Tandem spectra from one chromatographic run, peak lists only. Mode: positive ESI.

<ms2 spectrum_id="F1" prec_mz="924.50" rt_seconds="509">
<mz_array>112.897 626.615 634.424 636.433 640.414 690.371 692.384 694.385 706.367 708.367 710.357 712.355 766.300 770.339 782.288 784.315 786.282 788.311 822.258 834.285 842.238 843.365 880.388 902.177 902.296 905.298 905.442 906.284 907.255 908.237 908.420 909.467 915.803 920.347 921.461 922.000</mz_array>
<intensity_array>13 9 13 18 9 16 19 15 21 15 24 21 22 10 19 25 15 12 8 10 13 10 10 11 11 8 15 12 13 11 21 8 11 11 11 100</intensity_array>
</ms2>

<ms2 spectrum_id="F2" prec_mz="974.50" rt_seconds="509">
<mz_array>112.896 114.888 484.549 486.571 558.495 636.409 694.375 706.358 708.346 710.338 712.357 764.320 768.321 844.276 846.236 856.215 856.309 858.198 862.238 864.221 886.365 900.191 904.181 912.170 915.196 932.133 934.147 938.118 951.477 956.197 960.252 962.178 966.244 970.098 971.189 972.091</mz_array>
<intensity_array>52 28 41 41 30 50 43 37 37 62 25 39 45 47 54 54 27 41 27 27 28 28 63 56 28 100 89 36 33 29 22 22 44 22 22 58</intensity_array>
</ms2>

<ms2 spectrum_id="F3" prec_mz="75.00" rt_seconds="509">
<mz_array>50.013 51.020 53.002 53.038 55.053 56.049 56.965 58.030 59.057 60.044 60.061 60.082 61.033 63.997 65.040 66.046 67.052 68.054 69.045 70.047 70.065 72.046 72.081</mz_array>
<intensity_array>2 4 7 7 4 3 2 2 100 7 4 3 7 2 2 1 3 6 26 2 5 2 3</intensity_array>
</ms2>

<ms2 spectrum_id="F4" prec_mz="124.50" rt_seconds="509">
<mz_array>53.039 55.054 56.051 57.033 58.066 59.050 59.073 61.034 61.064 65.039 66.045 72.082 72.940 73.065 77.040 79.056 80.051 81.068 91.055 92.051 93.059 100.078 106.067 107.074 108.080 109.100 111.081 112.086 114.092 115.083 116.062 118.088 119.091 120.082 121.031 122.096</mz_array>
<intensity_array>6 8 4 4 66 32 19 7 5 21 5 15 4 25 8 11 10 5 7 4 9 5 6 17 10 4 5 5 14 9 7 100 4 6 14 14</intensity_array>
</ms2>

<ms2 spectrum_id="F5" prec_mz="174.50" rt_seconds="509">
<mz_array>55.054 59.049 65.039 69.070 73.066 77.037 79.055 81.069 84.960 93.069 97.064 105.070 107.050 107.086 118.086 121.028 121.099 129.069 131.075 133.066 135.045 135.106 141.958 149.024 149.119 152.147 155.107 156.080 157.085 158.103 159.074 161.102 163.041 163.123 170.096 172.109</mz_array>
<intensity_array>22 26 19 24 28 34 21 20 19 26 18 31 20 29 33 24 22 22 24 38 53 32 21 100 31 18 27 19 32 24 28 26 38 22 21 21</intensity_array>
</ms2>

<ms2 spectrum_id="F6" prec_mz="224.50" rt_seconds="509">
<mz_array>69.069 77.038 91.054 93.070 95.085 111.117 119.087 121.028 121.065 129.073 129.128 133.097 141.001 145.101 149.023 150.025 155.073 159.067 165.055 177.055 177.128 177.163 179.076 183.101 185.101 205.158 206.160 207.093 207.170 208.150 213.167 217.108 219.171 220.175 221.146 222.112</mz_array>
<intensity_array>15 15 11 20 12 16 12 11 13 16 14 12 14 15 100 12 12 31 41 17 18 12 12 11 11 81 11 12 23 15 16 13 14 35 12 16</intensity_array>
</ms2>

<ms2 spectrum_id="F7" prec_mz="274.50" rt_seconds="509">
<mz_array>57.069 59.059 91.055 106.086 112.895 121.028 131.081 133.086 135.119 147.092 149.023 150.027 161.098 165.103 199.133 201.046 203.109 205.087 206.092 209.129 221.121 223.094 227.055 229.219 231.094 251.149 251.199 253.166 256.137 259.206 260.185 263.197 266.140 267.107 270.276 271.188</mz_array>
<intensity_array>3 1 1 1 2 5 1 2 1 1 100 11 2 2 1 2 2 11 2 1 2 1 1 1 2 2 2 2 1 1 1 1 2 2 3 2</intensity_array>
</ms2>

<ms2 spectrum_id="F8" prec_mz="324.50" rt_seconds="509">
<mz_array>59.059 89.059 111.116 112.895 114.892 133.086 165.091 174.992 177.109 197.929 199.172 207.125 209.104 231.130 233.133 235.157 251.121 252.999 261.173 267.197 282.237 291.171 301.128 302.145 302.244 305.252 307.251 309.122 309.197 311.213 313.153 314.177 316.179 317.117 319.156 321.131</mz_array>
<intensity_array>62 31 42 45 29 42 26 26 42 43 61 32 28 36 25 26 25 30 53 42 25 40 31 26 42 27 56 29 28 40 25 49 30 98 38 100</intensity_array>
</ms2>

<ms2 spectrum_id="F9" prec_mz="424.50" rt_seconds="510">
<mz_array>112.896 127.073 133.086 147.066 149.025 163.142 185.114 191.144 207.033 221.088 222.087 223.067 261.179 262.760 281.045 295.105 296.104 341.011 369.117 379.232 385.158 395.226 399.254 400.278 404.229 405.155 405.221 407.171 409.184 413.237 414.259 415.251 416.258 418.271 419.312 421.326</mz_array>
<intensity_array>40 23 51 29 40 26 37 25 32 32 31 31 24 25 42 44 26 37 22 36 26 45 88 69 30 33 25 66 87 100 22 31 49 28 24 30</intensity_array>
</ms2>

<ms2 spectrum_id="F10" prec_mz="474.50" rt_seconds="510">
<mz_array>112.897 147.064 149.048 207.031 221.084 223.076 281.051 295.102 324.988 341.016 342.014 343.015 369.119 370.121 371.112 423.272 429.088 430.089 431.084 435.324 445.120 446.118 447.119 448.118 451.193 453.206 453.334 454.347 459.172 459.281 462.145 463.140 465.178 466.177 467.211 468.224</mz_array>
<intensity_array>11 30 9 22 39 8 18 26 8 100 31 20 28 14 12 10 68 28 16 7 83 48 35 9 20 49 34 21 18 9 19 12 21 8 19 11</intensity_array>
</ms2>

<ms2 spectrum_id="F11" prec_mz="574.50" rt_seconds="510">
<mz_array>112.895 133.085 149.047 177.114 207.035 221.083 221.133 222.091 260.763 279.159 281.054 336.700 338.691 355.070 459.294 481.239 499.287 545.252 546.278 547.334 548.325 551.223 553.207 555.262 557.190 558.091 562.308 563.170 563.559 564.362 564.508 565.193 569.262 570.231 570.256 572.275</mz_array>
<intensity_array>8 9 6 8 6 13 7 7 8 10 7 7 7 6 7 10 12 17 9 35 8 10 10 29 14 8 42 10 13 100 6 6 51 7 7 13</intensity_array>
</ms2>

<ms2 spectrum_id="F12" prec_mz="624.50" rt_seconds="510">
<mz_array>133.088 147.071 177.114 207.035 221.086 221.138 222.088 265.182 267.003 281.054 299.075 336.694 355.071 356.075 357.069 358.074 369.127 370.108 400.986 415.046 587.337 591.360 604.363 605.354 606.358 608.388 609.390 610.187 610.378 611.188 612.184 613.190 613.249 614.204 615.226 622.360</mz_array>
<intensity_array>6 3 3 3 11 3 4 3 12 14 3 3 47 14 13 8 4 5 5 8 5 14 6 7 5 54 21 100 12 47 39 20 9 5 11 24</intensity_array>
</ms2>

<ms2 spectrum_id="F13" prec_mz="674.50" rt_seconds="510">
<mz_array>112.895 114.893 207.034 221.082 249.035 264.748 266.995 281.046 295.109 334.700 336.690 341.017 342.017 355.071 356.070 357.074 359.044 374.662 429.092 430.087 431.083 433.087 488.568 526.184 620.453 651.207 657.422 658.372 659.281 661.350 663.400 666.383 668.407 669.304 670.332 671.319</mz_array>
<intensity_array>12 17 9 28 8 18 11 15 28 10 12 30 16 64 27 20 17 10 77 38 62 8 11 12 10 10 13 13 10 10 10 17 10 100 14 37</intensity_array>
</ms2>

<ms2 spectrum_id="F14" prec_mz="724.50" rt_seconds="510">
<mz_array>112.893 114.891 260.760 262.759 281.053 283.055 324.698 336.690 338.690 371.114 372.651 484.545 486.528 528.513 564.458 636.370 663.273 696.389 701.261 703.338 704.350 705.338 706.098 707.156 708.328 708.396 711.282 712.348 713.334 714.317 714.355 715.299 715.337</mz_array>
<intensity_array>16 14 25 8 11 5 3 13 9 3 14 7 4 15 12 4 8 17 13 39 32 13 9 9 9 17 13 17 100 48 22 9 4</intensity_array>
</ms2>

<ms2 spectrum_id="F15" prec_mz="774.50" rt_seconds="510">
<mz_array>112.895 114.890 221.080 227.034 260.761 262.759 281.048 283.061 318.695 320.715 334.694 336.685 338.687 341.016 355.059 374.651 408.657 415.045 429.095 430.099 470.574 503.101 504.099 506.100 622.411 680.437 710.345 756.689 758.225 759.222 760.209 760.361 761.230 762.399 764.413 769.587</mz_array>
<intensity_array>50 21 17 10 20 20 65 16 9 9 15 19 24 27 17 12 13 20 48 37 17 65 13 14 12 13 9 18 100 33 36 9 40 13 13 18</intensity_array>
</ms2>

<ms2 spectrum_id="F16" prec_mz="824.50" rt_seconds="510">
<mz_array>112.899 114.892 221.090 260.768 262.754 281.053 283.041 336.699 338.687 355.071 356.072 421.750 429.079 444.701 470.574 472.579 476.737 482.567 500.685 560.480 603.703 607.729 676.361 706.387 708.359 712.362 748.325 770.352 772.313 786.352 810.478 816.224 819.449 820.197 820.314</mz_array>
<intensity_array>54 38 50 29 29 39 50 72 36 100 29 32 40 25 25 34 34 26 26 55 58 29 30 31 41 62 32 32 32 44 84 33 33 45 33</intensity_array>
</ms2>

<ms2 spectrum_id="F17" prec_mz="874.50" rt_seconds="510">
<mz_array>336.685 374.656 470.577 474.568 484.562 486.556 488.556 522.517 539.544 560.481 562.483 582.555 615.500 617.486 632.433 634.434 640.463 644.469 646.557 653.568 664.524 670.487 707.498 710.337 755.583 812.321 839.432 851.216 853.319 855.230 859.315 863.535 864.253 864.328 865.445 872.493</mz_array>
<intensity_array>13 18 20 20 97 92 31 21 21 49 83 100 23 46 58 35 47 35 35 47 24 24 37 25 13 52 53 54 27 13 81 41 27 27 41 27</intensity_array>
</ms2>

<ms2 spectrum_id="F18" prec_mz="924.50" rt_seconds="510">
<mz_array>112.893 114.890 318.735 429.091 431.082 488.536 560.522 634.411 634.452 636.413 638.385 640.406 661.419 694.376 708.340 710.352 712.333 716.372 782.272 782.312 784.290 806.318 822.322 904.231 906.225 906.300 907.258 907.414 907.474 921.452 922.010</mz_array>
<intensity_array>18 5 13 15 10 5 42 6 29 29 12 12 12 37 19 12 12 13 10 13 20 27 7 14 32 7 50 21 7 50 100</intensity_array>
</ms2>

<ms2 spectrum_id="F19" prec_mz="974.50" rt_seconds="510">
<mz_array>112.896 114.894 632.421 690.377 694.357 696.375 706.341 708.359 710.348 770.301 782.294 831.227 844.214 856.214 858.202 860.251 864.178 900.196 906.215 910.194 912.168 912.198 915.242 916.208 932.116 934.110 938.175 945.188 951.453 955.364 960.255 965.602 966.778 968.210 972.156 974.491</mz_array>
<intensity_array>48 22 75 29 93 43 22 29 80 87 38 31 39 76 40 48 32 24 24 33 24 41 25 25 50 100 33 33 33 25 34 34 34 64 60 25</intensity_array>
</ms2>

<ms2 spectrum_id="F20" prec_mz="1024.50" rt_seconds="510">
<mz_array>59.058 112.893 114.895 260.757 338.687 498.582 558.471 562.503 632.404 674.376 692.347 708.381 710.341 712.337 790.294 880.258 882.263 884.221 930.190 932.127 938.135 979.714 998.145 1004.544 1008.075 1010.031 1010.098 1011.315 1012.096 1013.660 1014.063 1016.081 1018.138 1019.160</mz_array>
<intensity_array>1 12 14 3 7 12 21 17 18 19 9 10 24 5 10 16 8 11 8 5 22 22 23 11 100 28 60 11 11 11 17 23 26 17</intensity_array>
</ms2>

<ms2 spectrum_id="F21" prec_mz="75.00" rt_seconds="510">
<mz_array>51.024 53.002 53.040 55.056 56.049 58.068 58.877 59.056 60.045 60.064 60.081 61.034 65.041 67.055 69.044 70.041 70.064 71.078 72.079</mz_array>
<intensity_array>1 8 6 6 3 7 4 100 6 4 3 5 3 3 23 1 5 3 5</intensity_array>
</ms2>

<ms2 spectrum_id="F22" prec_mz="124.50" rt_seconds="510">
<mz_array>51.024 55.055 56.052 57.035 58.066 59.050 59.072 60.045 65.040 67.055 70.067 71.052 72.081 73.065 77.039 79.054 81.070 82.067 91.056 93.055 93.073 106.067 107.073 108.082 109.097 110.073 111.083 114.093 115.058 118.086 119.091 120.084 121.029 121.087 122.062 122.095</mz_array>
<intensity_array>5 8 5 4 65 38 23 6 27 7 5 4 10 30 12 12 10 5 11 8 5 7 9 13 5 5 6 6 5 100 10 5 19 5 6 7</intensity_array>
</ms2>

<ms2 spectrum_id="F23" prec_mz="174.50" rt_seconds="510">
<mz_array>55.055 59.049 65.037 67.054 73.064 77.039 79.054 81.068 84.959 91.055 93.068 105.070 107.047 109.064 117.061 118.085 128.064 133.063 133.097 135.042 135.100 141.956 147.038 149.022 151.110 156.074 157.090 158.094 159.055 163.037 163.126 164.118 166.124 170.098 171.150 172.108</mz_array>
<intensity_array>18 26 16 23 40 20 20 18 23 30 36 17 17 16 22 23 31 20 23 58 41 26 17 100 19 17 26 21 27 43 21 20 22 27 19 17</intensity_array>
</ms2>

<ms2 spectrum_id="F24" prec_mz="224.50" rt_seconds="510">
<mz_array>69.069 77.037 79.055 91.052 93.067 105.068 111.116 119.083 121.028 121.063 129.069 129.127 135.117 145.098 149.023 150.027 155.070 158.025 159.063 165.057 173.079 177.053 177.127 199.169 203.146 205.158 206.159 207.032 207.171 209.155 216.138 217.105 217.188 219.173 220.180 221.185</mz_array>
<intensity_array>26 16 10 20 21 9 18 14 14 11 15 10 10 16 100 11 13 13 22 33 13 30 11 11 15 100 22 10 12 12 9 17 15 26 29 15</intensity_array>
</ms2>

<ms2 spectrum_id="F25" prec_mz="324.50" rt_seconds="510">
<mz_array>59.061 69.069 111.118 112.895 114.895 123.118 133.087 154.081 173.131 177.111 197.930 199.171 206.103 207.032 260.760 283.177 287.216 289.251 295.194 297.157 301.230 306.118 307.146 308.183 309.180 311.198 311.295 312.206 313.200 315.220 316.146 317.120 318.118 318.204 321.129 322.237</mz_array>
<intensity_array>74 34 94 96 58 47 85 45 48 47 62 60 36 37 46 100 34 62 41 34 59 52 57 62 50 70 60 53 80 55 60 96 40 45 41 35</intensity_array>
</ms2>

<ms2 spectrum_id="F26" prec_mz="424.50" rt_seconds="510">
<mz_array>112.895 133.086 149.020 157.086 177.111 207.031 221.083 262.754 279.159 281.055 295.099 297.083 336.684 341.012 351.210 369.136 379.236 381.246 384.235 385.145 391.209 395.223 399.255 405.156 406.276 407.169 408.182 409.188 411.190 413.233 415.250 416.195 416.260 421.133 422.169 422.224</mz_array>
<intensity_array>27 46 45 26 34 26 43 30 39 33 68 24 23 52 27 29 43 24 40 62 27 61 60 26 29 100 25 100 28 52 34 35 55 41 30 27</intensity_array>
</ms2>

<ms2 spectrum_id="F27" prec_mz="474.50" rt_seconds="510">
<mz_array>112.894 147.063 207.032 221.084 222.083 223.075 281.051 295.104 296.104 324.985 341.017 342.017 343.012 369.125 370.123 371.112 429.085 430.088 431.084 443.135 445.113 446.117 447.117 448.122 449.126 451.188 453.206 453.345 455.212 459.166 459.280 460.267 462.146 463.147 465.178 467.197</mz_array>
<intensity_array>10 28 23 30 14 17 21 34 10 10 61 18 11 28 11 13 63 27 17 12 100 48 28 13 11 34 25 42 15 20 12 10 22 13 27 11</intensity_array>
</ms2>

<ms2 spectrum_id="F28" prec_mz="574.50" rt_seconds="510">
<mz_array>59.064 112.897 133.089 191.087 221.083 223.082 262.758 295.104 296.110 334.689 356.073 370.138 446.140 469.273 499.267 524.549 547.334 551.216 551.352 552.237 553.229 555.243 556.270 557.093 558.237 560.300 562.319 563.302 564.362 565.179 565.327 565.346 566.317 569.249 570.246 571.277</mz_array>
<intensity_array>10 12 10 12 25 11 11 23 12 10 11 10 16 15 13 18 35 32 11 12 25 29 11 9 9 9 71 31 100 9 11 13 9 74 34 15</intensity_array>
</ms2>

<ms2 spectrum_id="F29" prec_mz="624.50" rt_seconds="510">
<mz_array>89.064 133.086 177.112 221.084 223.083 266.997 268.992 281.051 282.060 283.050 326.963 338.689 355.068 356.068 357.069 358.062 371.112 400.994 401.990 577.138 591.363 592.369 603.313 604.373 608.233 608.393 609.384 609.440 610.187 611.188 611.265 612.178 613.191 614.183 615.294 622.359</mz_array>
<intensity_array>4 4 5 16 4 12 6 16 7 7 5 5 54 21 13 5 4 6 4 4 21 11 8 4 5 72 12 8 100 66 5 50 29 13 6 17</intensity_array>
</ms2>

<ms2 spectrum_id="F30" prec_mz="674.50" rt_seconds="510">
<mz_array>112.892 114.893 133.088 147.063 207.029 221.085 222.090 260.762 262.761 264.762 281.047 283.056 336.688 338.690 341.018 343.016 355.069 357.069 359.025 374.655 394.653 429.091 430.095 431.086 432.079 466.564 474.990 544.511 554.566 620.419 650.315 657.280 660.315 669.303 670.311 671.340</mz_array>
<intensity_array>14 12 27 14 13 26 15 25 19 16 28 11 15 16 69 27 36 14 11 12 17 76 42 23 9 13 17 14 9 14 22 10 10 100 51 20</intensity_array>
</ms2>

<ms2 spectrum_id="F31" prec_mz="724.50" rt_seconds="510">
<mz_array>89.056 112.895 114.893 260.762 262.750 264.756 318.710 320.720 338.681 484.548 496.594 556.484 588.464 638.417 660.431 700.689 701.242 701.306 702.223 703.331 704.348 706.154 713.345 714.333 715.367 716.322 717.318</mz_array>
<intensity_array>4 8 9 7 10 4 7 7 16 3 6 6 10 10 7 7 4 11 7 7 5 11 100 60 7 18 7</intensity_array>
</ms2>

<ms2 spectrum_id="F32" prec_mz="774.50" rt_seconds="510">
<mz_array>114.895 221.088 260.757 264.759 281.050 282.046 283.051 336.678 338.683 341.010 343.016 355.068 421.797 429.091 470.576 503.095 503.138 505.108 562.480 582.777 636.424 708.359 749.342 754.461 757.364 757.424 758.232 759.219 760.214 761.246 761.327 762.220 762.770 763.207 764.284 770.755</mz_array>
<intensity_array>5 6 5 5 34 14 9 18 8 10 8 12 9 13 24 7 8 14 8 8 5 11 12 12 12 9 100 81 91 18 12 32 6 37 12 12</intensity_array>
</ms2>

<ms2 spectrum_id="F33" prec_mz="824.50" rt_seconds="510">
<mz_array>112.896 114.889 188.831 260.759 262.764 264.751 266.840 281.051 295.109 336.692 340.686 342.696 355.057 356.069 429.082 472.572 474.578 484.545 518.624 520.537 524.533 526.508 533.746 550.682 562.433 574.586 582.541 603.721 684.362 704.399 756.398 780.419 805.388 807.919 812.305 816.299</mz_array>
<intensity_array>100 21 11 22 20 18 14 26 10 41 10 21 63 26 35 48 18 12 25 32 32 25 32 13 20 13 60 14 22 22 23 23 31 24 16 8</intensity_array>
</ms2>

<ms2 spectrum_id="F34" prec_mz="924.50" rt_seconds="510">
<mz_array>112.893 114.893 355.083 470.577 486.556 488.543 556.490 634.414 636.424 690.388 692.355 693.426 694.360 706.334 708.337 710.342 747.383 766.311 768.295 772.273 784.274 788.266 804.343 808.285 821.269 830.287 842.253 855.383 906.237 907.251 908.228 908.268 909.430 911.959 921.998 922.076</mz_array>
<intensity_array>29 20 28 28 25 16 18 29 28 59 25 20 25 30 15 67 15 34 31 16 16 31 16 21 16 16 32 22 28 25 20 17 17 23 100 60</intensity_array>
</ms2>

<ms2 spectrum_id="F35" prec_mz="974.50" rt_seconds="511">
<mz_array>112.894 262.752 558.484 582.500 618.435 632.433 638.413 680.448 692.362 694.370 696.359 706.326 708.344 714.378 720.358 766.308 788.294 828.294 840.250 858.194 860.202 864.224 900.205 916.212 918.145 924.131 929.198 930.128 932.169 932.636 934.159 938.143 954.155 964.224 969.147 972.134</mz_array>
<intensity_array>53 33 41 28 47 29 88 30 38 58 100 23 31 54 23 40 61 25 59 76 55 51 26 53 44 79 26 53 80 27 27 35 45 81 27 45</intensity_array>
</ms2>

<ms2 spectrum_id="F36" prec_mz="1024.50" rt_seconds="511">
<mz_array>112.897 260.768 336.684 634.434 640.449 706.323 708.349 786.309 920.188 930.141 933.331 940.255 964.202 994.133 1002.056 1002.129 1003.560 1003.618 1003.886 1004.076 1004.594 1005.968 1006.067 1006.744 1007.725 1010.081 1012.044 1012.117 1013.130 1014.083 1014.110 1015.716 1018.153 1020.520 1020.989 1022.145</mz_array>
<intensity_array>48 12 19 19 26 48 100 40 8 39 31 16 24 16 29 41 41 8 8 73 8 16 33 25 41 50 50 33 33 41 16 8 16 8 8 8</intensity_array>
</ms2>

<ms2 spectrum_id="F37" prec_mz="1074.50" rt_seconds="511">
<mz_array>112.895 114.893 186.830 484.558 624.435 676.406 698.377 860.197 964.167 981.111 986.125 990.134 992.124 994.120 1004.133 1036.194 1045.138 1055.505</mz_array>
<intensity_array>66 46 8 27 46 16 49 36 19 39 39 58 88 58 39 79 60 100</intensity_array>
</ms2>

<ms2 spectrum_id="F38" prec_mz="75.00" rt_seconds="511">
<mz_array>50.017 51.023 52.027 53.002 53.038 54.001 56.049 57.058 59.057 60.045 60.058 64.002 65.036 69.045 70.067 72.043</mz_array>
<intensity_array>3 5 4 1 7 1 4 8 100 10 8 2 2 21 4 3</intensity_array>
</ms2>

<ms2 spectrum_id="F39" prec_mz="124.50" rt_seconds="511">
<mz_array>55.053 57.068 58.065 59.049 59.073 60.046 61.064 65.039 67.052 69.071 72.080 72.938 73.064 77.039 79.053 80.050 81.068 84.960 89.058 91.055 92.049 93.058 95.058 97.063 100.075 106.065 107.072 108.079 109.010 114.092 118.086 119.092 120.082 121.029 121.084 122.099</mz_array>
<intensity_array>10 6 56 29 13 5 4 19 4 7 10 4 21 13 6 4 6 4 6 9 4 9 4 4 8 5 11 14 8 6 100 8 5 7 10 13</intensity_array>
</ms2>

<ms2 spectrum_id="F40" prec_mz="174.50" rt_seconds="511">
<mz_array>55.053 59.048 67.053 69.070 73.064 77.038 81.069 84.958 91.054 93.068 105.070 107.046 112.895 117.056 118.084 121.028 121.096 128.062 130.066 133.063 133.098 135.044 135.100 136.047 141.068 149.022 151.114 153.069 153.125 156.082 158.095 159.065 161.097 163.037 170.095 171.099</mz_array>
<intensity_array>20 32 15 15 34 24 24 19 21 19 31 19 17 21 45 18 17 28 17 28 16 78 40 15 16 100 17 21 17 16 33 15 27 27 17 20</intensity_array>
</ms2>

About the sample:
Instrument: TripleTOF 5600+
Sample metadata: method: SWATH positive mode; run type: blank
Title: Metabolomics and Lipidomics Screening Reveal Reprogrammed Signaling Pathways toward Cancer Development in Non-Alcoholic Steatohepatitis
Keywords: NASH, HCC, Cancer, Metabolomics
